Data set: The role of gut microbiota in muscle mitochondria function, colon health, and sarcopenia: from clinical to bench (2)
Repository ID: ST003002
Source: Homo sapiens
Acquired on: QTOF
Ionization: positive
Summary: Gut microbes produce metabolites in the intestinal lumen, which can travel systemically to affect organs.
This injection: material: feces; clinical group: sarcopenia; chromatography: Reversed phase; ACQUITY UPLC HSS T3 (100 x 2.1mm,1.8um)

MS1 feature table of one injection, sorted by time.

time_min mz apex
4.01 293.136 5.9e2
4.01 127.076 4.5e2
4.01 275.175 4.4e2
4.01 199.133 3.8e2
4.01 277.142 3.3e2
4.01 507.254 3.3e2
4.02 345.180 1.3e3
4.02 379.173 3.1e2
4.03 158.118 7.9e2
4.03 273.167 6.9e2
4.03 321.169 5.4e2
4.04 308.149 5.0e2
4.04 320.165 4.5e2
4.04 97.065 3.3e2
4.05 297.168 5.6e2
4.05 281.174 5.3e2
4.05 229.097 4.8e2
4.05 130.159 3.2e2
4.05 411.235 3.0e2
4.05 306.133 1.0e3
4.05 328.116 7.8e2
4.05 349.248 5.3e2
4.05 597.328 3.5e2
4.06 367.118 4.3e2
4.06 91.055 3.7e2
4.06 291.113 3.2e2
4.06 362.161 2.7e2
4.07 222.076 1.3e3
4.07 333.124 5.2e2
4.07 349.118 4.5e2
4.07 377.168 4.0e2
4.07 323.148 2.9e2
4.08 181.122 9.6e2
4.08 176.070 7.8e2
4.08 206.081 7.6e2
4.08 451.268 7.0e2
4.08 367.185 5.6e2
4.08 158.061 2.8e2
4.09 244.028 7.0e2
4.09 339.084 4.3e2
4.10 421.219 7.6e2
4.10 440.217 3.4e2
4.10 369.201 6.8e2
4.10 391.182 5.1e2
4.10 317.102 4.6e2
4.10 81.033 3.6e2
4.11 343.166 1.4e3
4.11 269.137 3.4e2
4.12 141.023 7.0e2
4.12 109.101 5.5e2
4.13 607.311 1.4e3
4.13 295.152 8.8e2
4.13 392.253 6.1e2
4.13 303.135 3.5e2
4.13 287.196 3.1e2
4.14 136.075 9.0e2
4.14 362.243 6.0e2
4.14 102.969 3.4e2
4.14 93.069 3.0e2
4.14 193.122 2.9e2
4.15 237.147 6.0e2
4.15 305.150 5.5e2
4.15 124.076 5.4e2
4.15 253.104 4.3e2
4.16 348.144 8.9e2
4.16 353.099 6.7e2
4.16 491.260 4.0e2
4.16 297.130 2.8e2
4.17 255.159 5.3e2
4.17 365.126 4.1e2
4.17 355.179 3.4e2
4.18 279.158 6.1e2
4.18 381.187 3.3e2
4.18 365.194 2.9e2
4.19 395.196 1.4e3
4.19 334.126 3.9e2
4.19 396.228 3.9e2
4.19 94.041 3.7e2
4.20 312.144 1.2e3
4.20 122.096 1.0e3
4.20 386.185 8.4e2
4.20 123.081 7.9e2
4.20 125.083 5.1e2
4.20 279.207 1.1e3
4.20 95.085 9.1e2
4.20 112.075 8.8e2
4.20 366.227 8.7e2
4.20 96.044 4.6e2
4.20 507.255 3.7e2
4.21 72.938 3.1e2
4.22 376.258 1.5e3
4.22 263.126 3.3e2
4.22 207.099 3.0e2
4.22 175.028 3.0e2
4.23 194.118 8.8e2
4.23 367.186 6.1e2
4.23 235.132 5.2e2
4.23 309.179 5.0e2
4.23 355.173 3.5e2
4.23 267.157 2.9e2
